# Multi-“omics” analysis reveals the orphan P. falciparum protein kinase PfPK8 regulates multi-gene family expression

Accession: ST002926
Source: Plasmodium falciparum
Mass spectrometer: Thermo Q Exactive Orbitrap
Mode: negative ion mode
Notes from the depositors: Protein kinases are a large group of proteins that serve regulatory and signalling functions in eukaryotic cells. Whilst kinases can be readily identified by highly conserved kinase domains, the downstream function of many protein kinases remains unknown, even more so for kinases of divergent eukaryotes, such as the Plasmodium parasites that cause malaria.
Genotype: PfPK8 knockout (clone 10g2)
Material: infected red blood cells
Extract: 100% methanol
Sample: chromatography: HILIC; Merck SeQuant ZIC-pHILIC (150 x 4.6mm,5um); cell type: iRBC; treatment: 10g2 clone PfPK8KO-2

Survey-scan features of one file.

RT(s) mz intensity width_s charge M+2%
374 87.618 4.9e4 8 - -
375 986.752 8.3e4 140 - -
379 438.236 6.8e4 43 - -
380 416.187 1.3e5 45 - -
380 138.056 5.0e4 28 - -
384 332.146 7.9e4 45 - -
385 769.558 7.0e4 30 - -
387 1014.782 7.1e4 83 - -
387 255.205 4.9e4 10 - -
395 312.266 7.7e4 52 1 -
399 1039.794 5.3e4 50 1 -
400 112.993 2.0e5 9 - -
400 112.979 1.2e5 33 - -
401 193.123 5.0e4 64 - -
402 119.050 5.5e4 75 - -
408 1013.776 1.2e5 141 - -
408 817.544 4.8e4 30 - -
414 700.498 5.6e4 27 - -
415 392.761 1.1e5 73 2 -
415 886.553 5.1e4 42 - -
415 87.730 4.9e4 8 - -
416 394.270 2.0e5 69 - -
417 88.040 6.9e4 99 - -
417 887.563 6.2e4 45 - -
418 112.993 1.7e5 20 - -
418 112.979 1.2e5 18 - -
418 728.515 6.9e4 15 - -
418 255.261 5.0e4 24 - -
419 865.572 2.5e5 83 - -
419 731.543 1.3e5 165 - -
419 808.507 8.2e4 61 - -
419 719.536 8.1e4 93 - -
419 838.555 8.0e4 64 - -
419 227.225 5.7e4 42 - -
419 87.730 4.9e4 17 - -
419 834.516 1.0e5 57 - -
420 130.051 6.1e4 87 - -
421 95.954 8.3e4 81 - -
421 866.573 6.9e4 65 - -
421 255.243 4.9e4 11 - -
